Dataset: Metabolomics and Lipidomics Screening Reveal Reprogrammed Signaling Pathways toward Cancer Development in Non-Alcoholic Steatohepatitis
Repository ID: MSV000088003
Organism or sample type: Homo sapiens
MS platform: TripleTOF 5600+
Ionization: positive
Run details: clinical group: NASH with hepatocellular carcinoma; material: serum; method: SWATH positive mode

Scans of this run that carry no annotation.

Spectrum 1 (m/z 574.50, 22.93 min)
strong (>30%): 557.4537 281.2468 559.4707 561.4848 563.4261 558.4590 317.2669
medium (5-30%): 549.4471 539.4374 560.4719 550.4533 562.4891 559.3691 551.4598 299.2583 541.4429 279.2309 555.4359 282.2495 557.3500 521.4186 523.4343 561.3867 550.6251 533.4492 263.2366 558.3673 531.4426 391.3552 567.4534 403.3578 245.2275 564.4347 463.3772 560.3832 503.4067

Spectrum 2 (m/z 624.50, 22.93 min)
strong (>30%): 605.4097 575.4617 607.4260 593.4681 615.4505 617.4621 609.4545 611.1794 613.4261 576.4648 557.4552 612.1724 355.0694 594.4752 279.2304 573.4480 606.4147
medium (5-30%): 610.1893 610.4771 616.4609 619.4795 577.4782 589.4438 558.4545 614.4454 608.3974 595.4745 356.0738 620.4681 611.4811 603.5139 618.4711 591.4589 612.4711 547.4673 435.3426

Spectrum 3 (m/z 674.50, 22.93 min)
strong (>30%): 663.4536 664.4586 607.3906
medium (5-30%): 551.3311 495.2624 665.4603 608.3946 651.4584 496.2621 552.3381 652.4858 439.2074
weak (<5%): 309.2827 666.4684 440.2099 662.3970 650.4648

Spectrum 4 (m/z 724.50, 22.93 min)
strong (>30%): 663.4470 664.4571 309.2788
medium (5-30%): 701.4124 713.5510 702.4202 718.4790 717.4745 717.9904 703.4469 703.4769 311.2920 665.4622 551.3016 721.4570 720.5015 716.5192 708.4373 607.3665 704.5148 551.4840
weak (<5%): 717.4116 706.5442 706.4391 701.3525 608.3804 608.4292 495.2598 89.0583

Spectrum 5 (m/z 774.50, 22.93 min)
strong (>30%): 761.4949 309.2737 767.5761 752.5233 758.2281 759.2194 341.0175 769.5236 762.4982 753.5090 751.6339 311.2935 310.2797
medium (5-30%): 281.0466 763.4461 283.0435 756.5512 754.5715 745.6061 282.0537 355.0745 763.5787 407.3048 337.3191
weak (<5%): 177.1097

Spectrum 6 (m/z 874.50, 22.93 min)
strong (>30%): 872.6232 855.6196 309.2775 868.5189 852.2274
medium (5-30%): 307.2615 310.2766 215.1609
weak (<5%): 99.0785

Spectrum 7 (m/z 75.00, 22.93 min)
strong (>30%): 60.0444 59.0493
medium (5-30%): 69.0448 53.0405 61.0397 70.0648 65.0385 72.0806 55.0524 53.0059 51.0225 71.0739 54.0439 73.0631 52.0323 50.0145
weak (<5%): 60.0819 72.0430 58.0658 56.0500 73.0797 67.0539 67.0408 63.9981

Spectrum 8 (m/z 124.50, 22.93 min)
strong (>30%): 65.0387 122.0978 109.0106 77.0396 73.0638 107.0740 93.0578 81.0695 59.0495 106.0644 91.0539 108.0807 79.0534 122.0631 67.0552 72.0803 60.0443 121.0302 109.0766
medium (5-30%): 120.0812 92.0517 100.0764 53.0388 103.0537 80.0510 121.0799 55.0547 51.0232 68.9800 115.0551 114.0899 58.0285 89.0605 61.0435 110.0643 58.0670

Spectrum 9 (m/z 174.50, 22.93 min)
strong (>30%): 158.1548
medium (5-30%): 149.0243 135.1149 102.0915 161.1317 159.1591 170.0961 163.1470 69.0710 55.0538 93.0654 57.0702 107.0851 79.0545 81.0695 158.0996 67.0538 152.1446 133.1022 73.0646 119.0869 65.0393 172.1057 157.0816 156.0800 91.0553 109.1021 117.0661 83.0859 163.0418 153.1284
weak (<5%): 164.1484 95.0867 149.1145 151.1158 172.1739

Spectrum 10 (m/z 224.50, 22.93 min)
strong (>30%): 205.1591 149.0236 207.1716 95.0861 81.0699 67.0537 197.1900 189.1635 93.0690 121.1022 163.1481 135.1146 107.0850 133.0996 119.0857 123.1171 55.0542 79.0535 220.1822 109.1025 163.1138 161.1341
medium (5-30%): 145.1020 91.0536 219.1751 131.0861 195.1380 147.1149 149.0958 69.0700 105.0686 208.1802 141.0048 77.0389 137.0974 159.1160

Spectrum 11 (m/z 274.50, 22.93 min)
strong (>30%): 149.0231 81.0701 95.0862
medium (5-30%): 263.2366 67.0543 270.2798 251.2021 245.2265 135.1169 123.1168 109.1021 57.0701 69.0702 93.0704 121.1012 83.0861 71.0860 133.1010 137.1322 149.1351 107.0865 55.0550 147.1157 150.0269 265.2529 97.1018 79.0547 151.1115 161.1324 271.2833 189.1630 119.0856 155.1427 253.2524 207.1762 179.1416

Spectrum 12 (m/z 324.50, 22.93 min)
strong (>30%): 281.2446 282.2497 245.2286 263.2354 305.2430 95.0841 279.2324 317.2448
medium (5-30%): 198.1469 71.0835 283.2590 309.2813 307.2517 313.2696 133.1005 149.1301 57.0687 185.1149 312.3167 311.2843 319.2833 81.0673 109.0983 265.2527 121.0986 241.1810 147.1142 69.0676 168.1727 67.0534 123.1142 135.1137 246.2295 179.1392 264.2369 209.1118

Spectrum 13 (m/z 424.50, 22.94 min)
strong (>30%): 405.3746 403.3550 415.3586 407.3323 419.3406 421.3420 413.3437 401.3393 389.3412 406.3768 417.3495
medium (5-30%): 404.3528 391.3536 283.2638 171.1327 420.3410 411.3290 414.3462 408.3589 416.3646 385.3123 133.1024 402.3442 409.3252 95.0857 303.2533 291.2304 390.3413 418.3595 331.2705 279.2361 399.3216 395.3328 422.3651 251.1990 293.2501

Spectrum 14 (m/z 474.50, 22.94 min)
strong (>30%): 459.3810 441.3698 433.3658 415.3568 469.3882 460.3885 467.3731 442.3744 457.3659
medium (5-30%): 417.3729 434.3699 439.3560 416.3620 463.3692 451.3713 461.3672 317.2464 319.2637 432.3691 431.3843 465.3781 393.3722 251.2000 367.3583 263.2387 449.3617 443.3799 470.3894 413.3499 431.3491 133.0982 468.3843 450.3629 471.4106 423.3652 391.3540

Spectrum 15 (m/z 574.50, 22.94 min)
strong (>30%): 557.4548 559.4697 563.4216 561.4865 558.4573 560.4638
medium (5-30%): 281.2447 555.4348 562.4788 559.3716 561.3895 557.3416 279.2300 550.4514 539.4326 550.6218 551.4583 549.4495 558.3620 564.4301 317.2634 556.4406 553.4140 560.3808 565.4414 521.4205 461.3609 299.2556 339.2489 540.4406 571.4353 531.4358 541.4481 533.4508 391.3560 401.3365

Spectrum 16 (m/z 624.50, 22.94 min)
strong (>30%): 575.4691 605.4133 607.4264 615.4572 610.1832 593.4796 617.4731 606.4274 355.0700 616.4601 611.1876 557.4530 609.4706 608.4498 614.4488 613.4264 603.3986
medium (5-30%): 279.2324 612.1872 591.4644 594.4821 604.4069 573.4642 613.5013 576.4688 589.4608 577.4799 356.0739 619.4849 612.4682 600.4551 558.4615 620.4692 621.4345 618.4680 614.1653

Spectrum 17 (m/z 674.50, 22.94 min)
strong (>30%): 663.4550 664.4548 607.3913 551.3280
medium (5-30%): 495.2643 608.4005 552.3265 665.4628 496.2676 439.2013 309.2827
weak (<5%): 553.3370 609.4035 653.5157 497.2741

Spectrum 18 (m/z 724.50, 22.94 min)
strong (>30%): 309.2797 663.4570 664.4601 701.3821 709.4905 704.5189
medium (5-30%): 665.4598 722.4667 702.4214 703.4073 496.2662 718.4684 707.4593 719.5580 717.5519 716.4532 310.2734 701.5571 311.3019 607.3799 710.4764 705.1413 553.3464 468.3867 133.0837 721.5447 717.4536 666.4575 663.4931 609.4087 608.3912
weak (<5%): 552.3270 551.3118

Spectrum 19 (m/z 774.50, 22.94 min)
strong (>30%): 761.5073 309.2833 758.2062 766.6786 759.2109 497.2451 771.5882 762.2256 753.4938 522.4568 311.2949 761.5513 759.5650
medium (5-30%): 133.0877 199.1452 761.9995 312.2899 663.4677 337.3130 421.1671 760.2268 752.5289 445.1096 327.2081 281.0490 184.0667
weak (<5%): 131.0684

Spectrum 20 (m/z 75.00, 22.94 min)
strong (>30%): 60.0432 59.0486 69.0421
medium (5-30%): 61.0397 70.0641 53.0372 58.0279 53.0018 55.0527 72.0787 68.0471 73.0619 67.0532 51.0223
weak (<5%): 56.0484 65.0376 72.0439 58.0650

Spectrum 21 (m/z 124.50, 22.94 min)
strong (>30%): 109.0117 65.0389 93.0586 122.0958 73.0653 77.0395 106.0652 120.0796 60.0450 107.0717 79.0544 59.0495 72.0805 78.0387 91.0549 114.0925 121.0889 121.0283 55.0542 81.0697
medium (5-30%): 109.0770 118.0631 110.0644 103.0541 67.0550 100.0760 53.0391 102.0917 51.0236 89.0609 92.0511 80.0515 115.0571 74.0666 69.0714 58.0653

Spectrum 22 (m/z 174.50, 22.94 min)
strong (>30%): 158.1547
medium (5-30%): 149.0224 102.0909 135.1110 159.1560 55.0548 57.0706 170.0957 107.0851 81.0699 158.0953 163.1486 93.0663 161.1311 67.0552 172.0999 69.0706 95.0856 91.0543 156.0822 133.1004 105.0709 152.1432 117.0615 157.0902 121.0979 79.0543 164.1409 115.0555 73.0632 131.0776 83.0857
weak (<5%): 153.1287 150.0262 163.0392 119.0843

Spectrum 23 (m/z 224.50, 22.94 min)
strong (>30%): 81.0682 207.1723 189.1612 197.1888 67.0532 205.1563 95.0839 149.0221 93.0680 163.1457 135.1142 121.1003 109.0992 119.0834 91.0532 107.0848 133.0988 123.1146 79.0540 163.1132 55.0535 161.1296 145.0992 137.1303
medium (5-30%): 131.0833 69.0676 206.1721 149.1314 149.0931 189.1118 147.1147 177.0518 135.0776 105.0701 57.0686 137.0923

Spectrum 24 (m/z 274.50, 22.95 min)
strong (>30%): 149.0220
medium (5-30%): 81.0686 95.0839 263.2345 270.2776 251.1989 67.0529 135.1153 245.2244 109.0996 121.1001 133.0998 69.0688 137.1295 123.1153 149.1318 150.0255 57.0687 161.1316 83.0839 147.1157 55.0530 271.2796 119.0833 93.0684 71.0842 155.1424 179.1419 264.2391 107.0834 97.0992 163.1451 207.1720 151.1097 225.1831 175.1466

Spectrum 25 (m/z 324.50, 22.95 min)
strong (>30%): 281.2479 299.2567 263.2350 282.2563 317.2603
medium (5-30%): 81.0690 313.2827 185.1235 283.2569 95.0826 312.3615 279.2330 303.2882 307.2468 57.0687 71.0841 199.1613 133.0988 245.2258 300.2617 259.1932 321.2722 123.1140 256.2129 280.2402 139.1088 135.1168 277.2150 147.1160 293.2136 255.2182 119.0862 311.2398 69.0688 149.1308 246.2286

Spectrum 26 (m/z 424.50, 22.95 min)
strong (>30%): 405.3661 415.3577 403.3546 419.3488 421.3357 413.3348 401.3396 391.3511 389.3358 404.3543 407.3197 406.3735
medium (5-30%): 409.3389 283.2643 171.1378 417.3535 411.3191 403.3128 416.3574 402.3486 387.3368 408.3201 385.3020 407.3747 420.3453 279.2414 135.1175 395.3328 414.3384 319.2687 371.2892 271.2444 281.2432 390.3403 340.3292 422.3630

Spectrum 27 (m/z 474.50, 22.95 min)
strong (>30%): 459.3806 441.3683 433.3625 415.3554 460.3806 469.3850 467.3731 431.3655 442.3723 457.3614 417.3681
medium (5-30%): 439.3577 465.3688 317.2470 463.3611 461.3877 423.3565 434.3696 405.3663 251.1990 416.3594 458.3717 451.3751 321.2742 283.2611 432.3785 468.3823 440.3672 443.3837 413.3461 263.2338 319.2607 279.2330 471.4071 449.3631 135.1143

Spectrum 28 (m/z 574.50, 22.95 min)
strong (>30%): 557.4551 559.4721 561.4823 558.4617 563.4326 281.2487 559.3743
medium (5-30%): 560.4672 555.4378 557.3546 561.3907 279.2317 317.2677 550.4521 562.4794 558.3575 539.4349 551.4638 521.4326 564.4371 560.3815 571.4286 562.4139 549.4503 567.4567 565.4426 550.6372 299.2605 403.3565 523.4401 263.2343 547.4344 531.4399 556.4401 282.2507 503.4147

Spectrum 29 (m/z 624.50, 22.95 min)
strong (>30%): 575.4659 593.4693 607.4343 610.1792 605.4212 615.4585 611.1779 617.4634 616.4515 355.0699 619.4686 613.4214 576.4813 577.4830 557.4566 606.4151 279.2305 609.4783 591.4728
medium (5-30%): 602.4739 594.4838 612.1761 573.4505 601.3901 551.3362 613.1788 435.3573 611.4199 281.2443 603.5371 592.4619 589.4309 389.3407 608.4374 610.5081 556.4518

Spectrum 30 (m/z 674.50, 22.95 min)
strong (>30%): 663.4550 664.4583 607.3944 551.3240
medium (5-30%): 495.2739 552.3416 608.4012 496.2704 439.2076 661.4614 309.2812 651.4786 665.4415
weak (<5%): 653.4659 650.4423 654.4959 635.4778 655.4168

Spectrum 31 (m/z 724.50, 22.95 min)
strong (>30%): 663.4484 664.4359 708.4753 722.4781 701.4060 701.5009 309.2817 717.5433
medium (5-30%): 702.4164 665.4528 663.4910 607.4047 718.5320 716.4818 310.2820 311.2917 495.2498 719.5358 712.5822 700.4279 717.4346 706.4619 705.5538 607.3738 133.0837 717.5078 708.5730 709.5319 703.4285 608.4051 576.4140 552.3469
weak (<5%): 89.0534 323.2605

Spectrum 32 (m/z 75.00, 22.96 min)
strong (>30%): 60.0445
medium (5-30%): 69.0440 61.0362 70.0643 59.0509 73.0637 55.0545 53.0382 72.0804 65.0386 72.0438 51.0225
weak (<5%): 56.0483 60.0808 53.0025 70.0458

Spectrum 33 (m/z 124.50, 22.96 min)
strong (>30%): 122.0957 65.0389 109.0113 93.0567 60.0448 77.0391 108.0805 59.0488 107.0753 73.0661 91.0543 103.0549 72.0818 79.0542 121.0850 106.0651 120.0786
medium (5-30%): 109.0783 122.0607 92.0552 80.0517 55.0543 117.0566 114.0922 78.0368 67.0564 104.0528 81.0698 118.0750 121.0276 51.0237 53.0399 68.9795 100.0768 67.0397

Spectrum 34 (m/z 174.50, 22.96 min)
strong (>30%): 158.1518
medium (5-30%): 135.1090 102.0887 149.0216 93.0626 161.1276 57.0690 91.0515 159.1555 158.0956 170.0928 107.0839 55.0529 95.0830 172.1009 69.0680 67.0534 143.0713 81.0685 153.1251 73.0628 119.0809 133.0986
weak (<5%): 83.0826 157.0837 163.1244 117.0610 77.0369 79.0517 169.0883 156.0787 171.1471 165.0864 109.0999 164.1465 152.1399

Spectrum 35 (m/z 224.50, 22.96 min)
strong (>30%): 207.1709 189.1615 149.0225 197.1883 81.0675 205.1564 95.0838 67.0529 119.0846 133.0986 109.1000 135.1147 107.0845 123.1157 163.1448 93.0675 121.0982
medium (5-30%): 219.1719 79.0523 55.0534 69.0688 91.0527 147.1150 135.0781 161.1319 145.0974 151.1058 149.0935 149.1298 177.1262 191.1787 131.0845 179.1788 208.1784 220.1872 187.1469

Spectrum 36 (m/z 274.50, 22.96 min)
strong (>30%): 149.0233 81.0698
medium (5-30%): 95.0856 270.2787 263.2365 67.0539 245.2268 251.2010 123.1170 121.1012 69.0696 135.1169 109.1003 150.0263 57.0697 137.1315 147.1156 83.0847 97.1018 55.0539 71.0856 225.1834 161.1342 79.0536 149.1330 107.0851 93.0699 133.0998 189.1622 119.0857 207.1729 205.0837 271.2844 155.1411 163.1480 197.1905

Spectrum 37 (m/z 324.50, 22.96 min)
strong (>30%): 281.2468 263.2390 321.2748 282.2546 313.2788 279.2339
medium (5-30%): 133.1003 299.2582 315.2381 264.2379 319.2656 81.0701 95.0867 312.3634 245.2300 307.2602 109.1020 246.2316 161.1345 177.1238 71.0857 318.2501 305.2604 309.2480 173.1347 300.2646 139.1124 199.1638 121.0997 219.2113 69.0699 283.2559 123.1174 317.2538 311.2337 135.1212

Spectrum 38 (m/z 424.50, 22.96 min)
strong (>30%): 405.3716 403.3541 415.3535 407.3294 413.3389 419.3422 406.3748 401.3352 389.3433 421.3294
medium (5-30%): 417.3480 391.3500 383.3004 404.3596 411.3237 416.3548 422.3428 283.2587 408.3344 418.3538 385.3056 387.3327 319.2722 279.2356 409.3334 171.1342 373.3180 402.3417 414.3423 397.3472 95.0845 369.2893 313.2731 265.2273 420.3553 317.2629

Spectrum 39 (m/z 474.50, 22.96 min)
strong (>30%): 459.3822 441.3700 433.3632 415.3546 469.3883 467.3745 460.3821
medium (5-30%): 442.3735 461.3758 457.3629 431.3764 417.3673 465.3697 434.3684 439.3582 317.2484 451.3737 463.3669 432.3710 416.3560 279.2249 450.3659 449.3633 423.3630 462.3764 468.3927 319.2610 443.3821 458.3725 418.3696 321.2737 413.3381 470.3981 367.3535 283.2604 429.3549

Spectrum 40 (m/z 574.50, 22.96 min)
strong (>30%): 557.4567 559.4651 563.4174 557.3535 561.4810 561.3905 558.4587
medium (5-30%): 559.3735 560.4744 555.4432 279.2307 281.2438 562.4858 550.4556 558.3663 539.4393 565.4489 549.4523 564.4297 551.4677 317.2657 567.4554 531.4412 299.2592 556.4440 560.3782 562.3951 533.4520 541.4493 550.6180 263.2379 521.4348 523.4407 532.4426 245.2255 403.3537
